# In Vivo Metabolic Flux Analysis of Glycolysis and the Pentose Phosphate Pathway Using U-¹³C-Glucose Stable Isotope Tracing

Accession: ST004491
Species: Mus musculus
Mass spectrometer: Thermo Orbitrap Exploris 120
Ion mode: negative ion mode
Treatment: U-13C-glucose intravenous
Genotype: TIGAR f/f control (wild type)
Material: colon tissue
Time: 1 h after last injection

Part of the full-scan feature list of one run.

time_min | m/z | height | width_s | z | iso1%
3.39 | 170.8333 | 8.5e5 | 3 | 1 | 8
3.39 | 82.9541 | 6.0e5 | 5 | - | -
3.39 | 99.0088 | 6.0e5 | 5 | - | -
3.39 | 268.8010 | 5.6e5 | 2 | - | -
3.39 | 144.8664 | 5.4e5 | 2 | - | -
3.39 | 293.1757 | 5.0e5 | 2 | 1 | 20
3.39 | 143.8685 | 4.6e5 | 1 | - | -
3.39 | 119.9470 | 4.5e5 | 1 | - | -
3.39 | 210.8423 | 4.1e5 | 2 | - | -
3.39 | 270.7980 | 3.8e5 | 2 | - | -
3.39 | 258.8369 | 2.8e5 | 1 | - | -
3.39 | 282.7778 | 2.8e5 | 2 | - | -
3.39 | 209.1547 | 2.7e5 | 7 | - | -
3.39 | 319.0802 | 2.7e5 | 3 | - | -
3.39 | 255.8373 | 2.6e5 | 1 | - | -
3.39 | 115.0037 | 2.5e5 | 10 | - | -
3.39 | 186.9247 | 2.4e5 | 2 | - | -
3.39 | 174.8291 | 2.3e5 | 3 | - | -
3.39 | 145.8639 | 2.1e5 | 2 | - | -
3.39 | 84.9512 | 2.1e5 | 2 | - | -
3.39 | 256.8364 | 2.0e5 | 1 | - | -
3.39 | 147.8611 | 1.9e5 | 1 | - | -
3.39 | 203.0822 | 1.9e5 | 4 | - | -
3.39 | 236.1054 | 1.7e5 | 4 | - | -
3.39 | 189.8614 | 1.1e6 | 2 | - | -
3.39 | 199.8050 | 5.8e5 | 3 | - | -
3.39 | 191.8586 | 5.2e5 | 2 | - | -
3.39 | 211.9466 | 4.9e5 | 1 | - | -
3.39 | 210.9498 | 4.7e5 | 1 | - | -
3.39 | 145.8656 | 3.2e5 | 2 | - | -
3.39 | 193.8537 | 3.0e5 | 2 | - | -
3.39 | 112.9881 | 2.4e5 | 3 | - | -
3.40 | 177.9031 | 4.2e5 | 2 | - | -
3.40 | 112.0517 | 3.7e5 | 25 | - | -
3.40 | 146.8635 | 3.4e5 | 3 | - | -
3.40 | 121.9440 | 1.9e5 | 1 | - | -
3.40 | 112.9225 | 1.8e5 | 8 | - | -
3.40 | 201.8021 | 1.7e5 | 2 | - | -
3.40 | 216.8804 | 2.4e5 | 1 | - | -
3.40 | 192.8563 | 2.2e5 | 2 | - | -
